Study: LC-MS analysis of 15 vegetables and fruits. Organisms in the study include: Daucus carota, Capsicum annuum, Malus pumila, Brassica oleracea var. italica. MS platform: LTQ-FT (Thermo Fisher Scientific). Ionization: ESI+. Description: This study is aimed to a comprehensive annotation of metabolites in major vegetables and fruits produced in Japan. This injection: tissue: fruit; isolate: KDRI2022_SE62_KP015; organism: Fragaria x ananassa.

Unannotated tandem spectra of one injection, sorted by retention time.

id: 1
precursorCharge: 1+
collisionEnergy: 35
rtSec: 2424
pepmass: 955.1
mzs: [277.1, 278.2, 303.0, 304.1, 310.0, 321.1, 367.2, 388.0, 410.9, 412.1, 427.1, 428.2, 429.1, 447.0, 448.2, 454.1, 455.2, 465.0, 466.1, 471.1, 598.4, 617.1, 707.1, 766.8, 768.0, 784.1, 918.9, 919.9]
intensities: [58, 20, 100, 13, 9, 15, 9, 9, 12, 14, 20, 13, 24, 31, 22, 17, 9, 30, 12, 13, 10, 17, 9, 16, 14, 34, 9, 17]

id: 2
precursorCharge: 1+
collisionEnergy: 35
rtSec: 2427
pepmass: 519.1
mzs: [271.1, 433.1, 475.2]
intensities: [100, 3, 3]

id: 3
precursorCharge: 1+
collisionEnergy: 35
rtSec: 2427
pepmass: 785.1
mzs: [231.1, 259.1, 277.1, 287.1, 303.0, 315.0, 321.1, 327.1, 329.0, 339.0, 341.1, 345.1, 355.1, 357.1, 365.1, 367.1, 381.2, 383.2, 385.1, 393.1, 399.2, 401.0, 411.1, 429.1, 447.2, 465.2, 535.2, 536.1]
intensities: [5, 17, 100, 5, 67, 6, 12, 5, 16, 7, 5, 11, 13, 8, 3, 9, 5, 9, 15, 3, 5, 6, 19, 27, 22, 12, 9, 20]

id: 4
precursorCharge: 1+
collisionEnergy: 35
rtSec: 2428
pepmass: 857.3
mzs: [353.0, 428.9, 527.2, 569.2, 572.2, 623.4, 663.3, 681.6, 737.1, 782.2, 785.6, 795.1, 797.0, 812.0, 821.1, 838.2]
intensities: [14, 100, 14, 37, 16, 48, 22, 61, 17, 45, 14, 22, 21, 54, 45, 43]

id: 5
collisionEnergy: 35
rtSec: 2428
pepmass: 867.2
mzs: [247.2, 288.9, 301.1, 407.2, 409.3, 427.0, 437.2, 451.1, 517.3, 543.2, 559.3, 561.4, 570.9, 577.0, 578.1, 579.1, 589.2, 679.2, 688.2, 696.1, 698.9, 704.1, 705.2, 715.0, 740.3, 807.1, 848.3, 849.2]
intensities: [8, 18, 9, 25, 11, 23, 11, 8, 24, 11, 14, 8, 7, 100, 19, 76, 13, 9, 8, 15, 10, 66, 33, 53, 11, 13, 23, 13]

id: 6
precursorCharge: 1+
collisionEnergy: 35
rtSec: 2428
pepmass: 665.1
mzs: [229.0, 247.0, 259.1, 261.1, 271.0, 273.0, 275.2, 283.0, 285.2, 287.1, 289.1, 301.1, 303.1, 315.1, 377.0, 389.1, 409.2, 427.0, 435.2, 439.1, 495.2, 497.2, 513.1, 539.0, 543.3, 561.1, 578.8, 647.0]
intensities: [10, 100, 5, 4, 18, 15, 3, 4, 6, 11, 62, 76, 7, 4, 41, 29, 81, 59, 27, 5, 42, 45, 78, 70, 8, 8, 4, 14]

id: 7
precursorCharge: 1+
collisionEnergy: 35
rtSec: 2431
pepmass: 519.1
mzs: [271.1, 433.1, 475.2]
intensities: [100, 2, 4]

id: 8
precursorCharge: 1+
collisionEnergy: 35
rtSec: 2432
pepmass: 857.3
mzs: [341.3, 361.3, 371.4, 381.0, 411.2, 420.8, 487.0, 516.5, 537.1, 558.4, 585.4, 602.8, 612.5, 634.4, 654.5, 656.6, 668.9, 672.8, 695.6, 711.3, 721.2, 741.0, 756.4, 794.2, 817.4, 839.1, 847.4]
intensities: [31, 54, 30, 57, 41, 15, 25, 19, 68, 25, 47, 21, 31, 29, 49, 25, 30, 12, 65, 34, 57, 23, 60, 82, 73, 100, 78]

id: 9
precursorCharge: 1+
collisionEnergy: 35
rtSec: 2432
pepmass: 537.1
mzs: [270.9, 287.1, 288.3, 289.1, 295.2, 313.1, 331.1, 343.1, 369.2, 375.2, 379.4, 381.0, 420.2, 433.0, 452.6, 456.8, 483.2, 501.1, 519.1, 520.9, 528.5]
intensities: [1, 8, 5, 16, 2, 10, 8, 2, 1, 4, 1, 1, 1, 2, 1, 2, 4, 41, 100, 1, 2]

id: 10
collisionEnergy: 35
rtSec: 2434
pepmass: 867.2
mzs: [246.9, 271.2, 289.1, 290.9, 301.1, 391.2, 409.2, 425.3, 426.9, 435.4, 437.2, 438.7, 535.4, 559.1, 577.0, 578.2, 579.1, 589.0, 621.2, 697.1, 699.1, 703.4, 704.2, 705.3, 714.3, 715.2, 790.3, 849.2]
intensities: [12, 11, 13, 11, 10, 12, 21, 10, 31, 13, 16, 10, 10, 16, 100, 43, 90, 14, 15, 23, 20, 40, 84, 45, 19, 48, 11, 18]

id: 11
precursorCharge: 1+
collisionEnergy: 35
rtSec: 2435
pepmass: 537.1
mzs: [271.0, 287.4, 288.1, 289.2, 313.1, 331.0, 337.2, 355.2, 357.1, 375.3, 432.7, 483.2, 493.1, 501.1, 507.9, 519.2, 520.2, 525.5]
intensities: [2, 3, 3, 16, 6, 6, 1, 2, 1, 1, 2, 2, 1, 29, 1, 100, 1, 1]

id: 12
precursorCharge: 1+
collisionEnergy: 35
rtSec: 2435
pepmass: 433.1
mzs: [271.0]
intensities: [100]

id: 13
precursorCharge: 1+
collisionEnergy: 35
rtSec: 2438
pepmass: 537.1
mzs: [271.0, 287.1, 288.2, 289.2, 295.2, 313.1, 331.1, 355.1, 375.1, 387.1, 393.9, 412.6, 424.0, 439.0, 455.1, 483.1, 501.2, 519.1]
intensities: [3, 4, 3, 21, 2, 9, 8, 1, 4, 2, 1, 1, 1, 1, 1, 5, 44, 100]

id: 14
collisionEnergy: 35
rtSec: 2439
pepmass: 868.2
mzs: [287.2, 289.0, 300.8, 303.1, 336.2, 407.4, 425.1, 427.2, 452.9, 454.1, 535.1, 536.1, 560.1, 577.2, 578.1, 579.1, 580.1, 589.0, 697.0, 698.1, 705.2, 706.4, 715.2, 716.0, 779.8, 782.3, 823.8, 850.4]
intensities: [12, 12, 12, 14, 10, 14, 24, 25, 9, 13, 14, 11, 14, 52, 35, 100, 59, 12, 25, 18, 45, 11, 20, 57, 11, 16, 15, 8]

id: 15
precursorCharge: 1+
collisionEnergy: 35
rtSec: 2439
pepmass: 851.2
mzs: [271.0, 273.2, 274.2, 285.1, 291.3, 301.0, 375.0, 391.2, 393.1, 403.2, 407.2, 409.1, 415.1, 417.0, 421.2, 433.1, 435.2, 437.1, 519.1, 525.2, 543.2, 561.1, 563.1, 681.1, 699.1, 725.0, 795.0, 833.2]
intensities: [4, 6, 6, 13, 3, 3, 3, 42, 12, 11, 4, 23, 4, 5, 24, 10, 8, 4, 4, 10, 22, 100, 20, 19, 12, 7, 3, 7]

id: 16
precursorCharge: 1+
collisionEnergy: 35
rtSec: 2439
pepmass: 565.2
mzs: [231.1, 271.2, 273.1, 274.0, 275.0, 291.1, 292.0, 340.9, 359.3, 382.6, 389.5, 393.0, 394.1, 402.6, 403.3, 407.2, 412.1, 425.3, 433.3, 436.4, 438.7, 511.1, 515.4, 516.6, 524.1, 529.1, 546.4, 547.2]
intensities: [19, 11, 8, 11, 9, 28, 14, 8, 10, 15, 9, 10, 12, 27, 45, 14, 8, 31, 15, 9, 9, 13, 10, 18, 37, 33, 76, 100]

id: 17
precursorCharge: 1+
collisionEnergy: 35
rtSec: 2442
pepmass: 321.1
mzs: [149.0, 176.9, 191.0, 195.0, 207.1, 257.2, 260.4, 261.1, 275.2, 276.4, 277.2, 284.8, 292.2, 293.1, 303.1, 304.2]
intensities: [1, 2, 100, 2, 1, 2, 1, 3, 3, 2, 4, 2, 1, 3, 90, 3]

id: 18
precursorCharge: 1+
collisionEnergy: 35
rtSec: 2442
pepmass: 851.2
mzs: [247.0, 273.2, 274.2, 285.1, 287.2, 391.2, 393.2, 409.1, 415.4, 421.2, 422.9, 433.3, 435.0, 519.3, 525.2, 543.1, 561.0, 562.4, 563.2, 576.9, 578.2, 579.1, 681.2, 696.8, 698.5, 699.2, 725.1, 833.1]
intensities: [5, 4, 5, 10, 3, 35, 7, 30, 4, 17, 3, 11, 5, 13, 5, 24, 100, 5, 10, 4, 3, 4, 13, 3, 4, 14, 6, 3]

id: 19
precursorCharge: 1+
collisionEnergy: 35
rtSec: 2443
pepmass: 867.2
mzs: [287.1, 290.1, 301.1, 409.1, 410.1, 426.8, 435.2, 437.8, 452.3, 453.3, 535.1, 563.0, 572.1, 577.0, 578.3, 579.1, 580.2, 589.1, 697.3, 704.3, 705.2, 715.2, 716.1, 740.2, 823.3, 824.4, 849.2, 850.4]
intensities: [13, 12, 17, 23, 12, 27, 12, 14, 15, 14, 22, 15, 13, 80, 53, 100, 73, 18, 16, 39, 28, 57, 49, 15, 42, 15, 14, 18]

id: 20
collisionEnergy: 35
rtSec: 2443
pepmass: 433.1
mzs: [271.0]
intensities: [100]

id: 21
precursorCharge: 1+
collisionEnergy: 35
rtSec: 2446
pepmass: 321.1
mzs: [177.0, 191.1, 195.1, 231.2, 258.0, 261.3, 275.0, 277.2, 278.0, 285.3, 291.1, 293.2, 302.2, 303.1, 304.2]
intensities: [2, 100, 1, 1, 1, 2, 5, 3, 1, 3, 1, 2, 3, 87, 3]

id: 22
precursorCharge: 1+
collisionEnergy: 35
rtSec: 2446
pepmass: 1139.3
mzs: [325.1, 424.9, 471.2, 472.1, 514.4, 552.1, 561.1, 570.4, 576.9, 590.4, 603.4, 619.6, 620.7, 697.2, 748.2, 767.0, 773.6, 833.1, 848.3, 849.2, 866.5, 944.2, 961.6, 962.8, 1045.3, 1058.2, 1063.5, 1121.0]
intensities: [11, 65, 13, 23, 15, 14, 60, 36, 48, 19, 47, 14, 31, 20, 16, 18, 17, 16, 26, 80, 58, 45, 34, 21, 33, 31, 100, 39]

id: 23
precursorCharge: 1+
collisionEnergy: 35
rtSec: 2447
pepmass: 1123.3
mzs: [419.1, 439.2, 501.3, 544.8, 545.5, 560.0, 579.2, 607.3, 627.5, 671.3, 699.6, 736.3, 779.3, 851.4, 867.0, 878.0, 879.2, 880.2, 891.2, 950.5, 952.0, 955.2, 959.4, 969.3, 990.8, 1101.1, 1105.6, 1123.3]
intensities: [11, 8, 8, 26, 7, 15, 11, 6, 15, 7, 42, 19, 24, 7, 7, 9, 15, 8, 24, 17, 19, 19, 25, 38, 100, 32, 7, 92]

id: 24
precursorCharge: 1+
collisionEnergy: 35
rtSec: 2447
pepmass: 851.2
mzs: [247.0, 273.2, 274.2, 285.1, 303.3, 391.2, 393.2, 403.2, 407.2, 409.0, 421.1, 427.0, 433.0, 501.3, 525.2, 543.2, 561.0, 562.7, 563.3, 573.0, 579.0, 589.2, 681.2, 683.0, 697.1, 699.1, 715.2, 833.1]
intensities: [8, 6, 6, 6, 7, 31, 14, 17, 5, 20, 31, 7, 10, 6, 16, 12, 100, 13, 13, 8, 8, 5, 8, 5, 5, 10, 7, 8]

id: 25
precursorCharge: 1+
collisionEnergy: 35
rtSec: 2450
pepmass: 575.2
mzs: [205.0, 207.1, 209.4, 215.2, 233.1, 263.1, 301.2, 313.0, 331.1, 412.4, 413.1, 423.1, 424.9, 432.8, 436.8, 438.9, 443.1, 471.1, 498.5, 509.2, 511.3, 512.6, 513.3, 529.3, 531.2, 539.2, 557.2, 558.1]
intensities: [8, 8, 8, 19, 11, 53, 8, 16, 29, 9, 60, 9, 15, 11, 10, 10, 63, 8, 11, 17, 10, 15, 38, 9, 42, 17, 100, 13]

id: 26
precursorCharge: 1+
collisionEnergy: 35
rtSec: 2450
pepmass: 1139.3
mzs: [406.9, 410.1, 417.1, 437.0, 451.4, 501.1, 529.9, 577.0, 579.4, 652.9, 679.1, 739.2, 807.3, 832.3, 848.6, 849.4, 861.3, 872.2, 901.6, 962.8, 967.1, 984.4, 985.1, 986.1, 987.4, 1013.4, 1063.8, 1120.7]
intensities: [47, 23, 44, 32, 25, 15, 31, 67, 44, 40, 28, 24, 19, 37, 100, 26, 26, 28, 72, 63, 75, 21, 20, 57, 22, 13, 30, 94]

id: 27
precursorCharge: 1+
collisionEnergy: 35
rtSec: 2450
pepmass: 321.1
mzs: [149.0, 191.0, 194.2, 195.1, 218.8, 231.1, 239.1, 257.2, 261.2, 275.2, 276.6, 277.2, 279.1, 285.0, 293.2, 303.1, 304.0]
intensities: [1, 100, 1, 1, 1, 2, 1, 2, 4, 2, 3, 3, 3, 3, 5, 92, 3]

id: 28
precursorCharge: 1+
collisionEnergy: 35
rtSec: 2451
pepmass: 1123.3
mzs: [393.2, 407.1, 427.0, 429.2, 565.2, 648.2, 656.2, 666.4, 693.1, 766.2, 768.1, 776.7, 778.2, 798.2, 879.1, 891.2, 910.5, 917.4, 953.1, 969.0, 986.6, 987.4, 990.8, 991.5, 1085.9, 1102.9, 1105.2, 1123.3]
intensities: [18, 8, 16, 11, 8, 16, 22, 7, 31, 37, 22, 11, 10, 61, 40, 15, 45, 7, 20, 27, 26, 41, 100, 23, 28, 13, 86, 59]

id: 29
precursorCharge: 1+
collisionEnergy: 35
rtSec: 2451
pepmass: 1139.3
mzs: [387.1, 397.3, 402.9, 427.4, 435.2, 535.5, 541.3, 559.0, 561.1, 577.1, 579.0, 679.3, 685.2, 690.8, 700.8, 714.8, 737.7, 848.2, 849.0, 849.8, 851.2, 861.1, 867.1, 968.9, 985.4, 987.0, 1013.1, 1121.2]
intensities: [9, 10, 13, 13, 16, 10, 9, 24, 58, 90, 50, 9, 13, 10, 9, 13, 10, 13, 14, 14, 30, 13, 100, 36, 12, 53, 9, 45]

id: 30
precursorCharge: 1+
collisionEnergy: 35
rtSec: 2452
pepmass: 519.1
mzs: [271.0, 433.1, 475.3]
intensities: [100, 3, 3]

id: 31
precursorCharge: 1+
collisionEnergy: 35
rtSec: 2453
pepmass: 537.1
mzs: [271.1, 272.2, 289.1, 290.1, 313.0, 314.2, 330.9, 332.2, 356.2, 376.2, 380.3, 458.3, 473.6, 484.3, 501.3, 502.2, 520.1, 520.8]
intensities: [1, 2, 8, 11, 2, 4, 2, 3, 1, 1, 1, 1, 1, 1, 4, 35, 100, 1]

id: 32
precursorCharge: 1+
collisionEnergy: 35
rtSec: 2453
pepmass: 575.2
mzs: [187.1, 205.0, 232.8, 239.2, 245.4, 262.9, 271.3, 281.1, 287.3, 289.2, 327.1, 331.1, 360.0, 392.2, 409.1, 413.2, 425.0, 437.0, 441.2, 443.0, 451.0, 460.1, 513.0, 531.1, 545.8, 556.5, 557.2, 564.4]
intensities: [10, 5, 6, 8, 6, 40, 5, 7, 13, 5, 10, 9, 8, 7, 18, 33, 17, 8, 10, 43, 5, 7, 26, 31, 8, 29, 100, 10]

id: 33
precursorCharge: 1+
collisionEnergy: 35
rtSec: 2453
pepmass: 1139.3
mzs: [365.9, 411.2, 425.2, 444.6, 453.1, 519.1, 560.9, 654.4, 690.6, 726.4, 741.2, 776.9, 806.4, 816.0, 839.3, 849.3, 851.2, 944.8, 968.2, 969.5, 976.4, 984.8, 1045.8, 1052.9, 1063.7, 1064.9, 1120.1, 1120.8]
intensities: [23, 73, 22, 20, 100, 24, 37, 22, 39, 74, 31, 41, 27, 58, 32, 90, 55, 48, 34, 30, 23, 49, 47, 34, 26, 19, 45, 29]

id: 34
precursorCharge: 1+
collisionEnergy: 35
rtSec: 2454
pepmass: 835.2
mzs: [255.1, 267.1, 273.0, 274.2, 285.1, 287.0, 377.1, 391.2, 393.2, 403.3, 409.2, 411.0, 419.1, 421.1, 485.2, 503.1, 509.2, 527.1, 539.0, 545.0, 563.0, 665.3, 667.1, 681.2, 682.9, 699.1, 709.3, 817.0]
intensities: [4, 4, 5, 5, 10, 7, 17, 26, 12, 11, 19, 12, 18, 23, 6, 8, 13, 29, 4, 100, 19, 8, 4, 22, 6, 20, 9, 10]

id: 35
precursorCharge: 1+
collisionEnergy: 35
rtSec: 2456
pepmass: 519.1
mzs: [271.0, 433.2, 475.1]
intensities: [100, 2, 3]

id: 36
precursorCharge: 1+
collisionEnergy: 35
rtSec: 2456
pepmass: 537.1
mzs: [271.1, 272.1, 289.1, 290.1, 313.1, 314.2, 331.1, 332.1, 356.2, 380.2, 458.1, 484.2, 501.5, 502.2, 519.6, 520.3]
intensities: [1, 2, 10, 16, 4, 5, 3, 6, 1, 1, 1, 5, 6, 40, 26, 100]

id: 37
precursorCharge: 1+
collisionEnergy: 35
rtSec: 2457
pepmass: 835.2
mzs: [273.1, 285.2, 287.2, 291.2, 297.2, 377.2, 391.2, 393.1, 395.2, 403.1, 409.1, 411.2, 419.1, 421.1, 433.2, 485.3, 503.2, 509.2, 527.2, 545.1, 547.2, 563.0, 665.1, 681.1, 691.1, 699.1, 709.1, 817.2]
intensities: [6, 7, 6, 3, 3, 10, 24, 13, 4, 13, 20, 12, 16, 19, 7, 6, 5, 12, 26, 100, 5, 25, 7, 23, 5, 15, 6, 6]

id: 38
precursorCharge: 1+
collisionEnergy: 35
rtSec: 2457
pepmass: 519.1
mzs: [271.0, 272.1, 433.1, 434.1, 475.1, 476.2, 502.2]
intensities: [100, 87, 2, 3, 2, 5, 1]

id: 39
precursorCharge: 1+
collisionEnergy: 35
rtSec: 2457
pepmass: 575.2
mzs: [245.0, 251.0, 263.0, 275.0, 280.9, 285.2, 311.0, 329.2, 377.1, 395.2, 413.3, 423.2, 425.0, 439.3, 442.7, 453.3, 470.7, 510.1, 513.2, 514.2, 519.4, 531.1, 532.2, 539.1, 553.4, 556.6, 557.2, 558.2]
intensities: [4, 7, 27, 8, 4, 5, 7, 5, 5, 5, 38, 7, 7, 6, 25, 6, 6, 4, 43, 6, 9, 61, 4, 6, 5, 35, 100, 14]

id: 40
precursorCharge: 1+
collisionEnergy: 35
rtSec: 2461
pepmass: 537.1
mzs: [271.1, 289.1, 313.2, 331.1, 355.2, 457.0, 483.2, 501.1, 519.1]
intensities: [2, 19, 7, 8, 1, 2, 2, 37, 100]

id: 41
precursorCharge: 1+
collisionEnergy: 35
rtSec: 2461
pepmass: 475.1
mzs: [271.0]
intensities: [100]

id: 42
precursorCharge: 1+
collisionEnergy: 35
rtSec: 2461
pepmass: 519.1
mzs: [271.1, 433.1, 475.1]
intensities: [100, 2, 3]

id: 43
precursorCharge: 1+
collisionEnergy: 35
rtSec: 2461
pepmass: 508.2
mzs: [151.1, 161.0, 163.0, 175.0, 189.0, 207.1, 219.0, 285.1, 287.2, 299.1, 311.2, 313.2, 331.1, 343.1]
intensities: [2, 4, 1, 1, 5, 16, 2, 2, 5, 2, 1, 17, 100, 6]

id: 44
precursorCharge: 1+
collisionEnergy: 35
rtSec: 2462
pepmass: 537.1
mzs: [271.1, 272.1, 289.1, 290.2, 313.2, 314.0, 331.1, 332.1, 484.3, 501.1, 502.2, 519.2, 520.1]
intensities: [1, 1, 8, 12, 3, 4, 2, 4, 2, 3, 37, 11, 100]

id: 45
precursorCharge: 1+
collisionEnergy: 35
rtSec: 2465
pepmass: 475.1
mzs: [271.0]
intensities: [100]

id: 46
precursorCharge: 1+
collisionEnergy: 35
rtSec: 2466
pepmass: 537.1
mzs: [271.0, 289.0, 313.1, 331.2, 337.2, 355.1, 379.2, 457.2, 483.2, 501.2, 519.1]
intensities: [2, 24, 7, 6, 1, 2, 1, 2, 4, 34, 100]

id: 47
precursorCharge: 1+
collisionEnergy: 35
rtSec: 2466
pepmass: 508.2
mzs: [151.0, 161.0, 189.1, 207.1, 219.1, 285.2, 287.2, 299.1, 311.3, 313.2, 331.1, 343.2]
intensities: [2, 5, 5, 18, 1, 2, 7, 3, 2, 18, 100, 7]

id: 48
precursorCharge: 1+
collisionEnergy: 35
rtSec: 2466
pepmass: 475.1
mzs: [271.1, 272.1]
intensities: [100, 52]

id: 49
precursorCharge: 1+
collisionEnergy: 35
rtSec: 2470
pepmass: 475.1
mzs: [271.0]
intensities: [100]

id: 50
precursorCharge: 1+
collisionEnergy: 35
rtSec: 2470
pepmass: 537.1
mzs: [271.2, 289.1, 313.1, 331.0, 355.0, 379.1, 483.2, 501.2, 519.2]
intensities: [2, 23, 5, 7, 2, 1, 5, 38, 100]

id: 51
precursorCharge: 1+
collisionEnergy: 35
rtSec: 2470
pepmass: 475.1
mzs: [271.1, 272.1]
intensities: [100, 47]
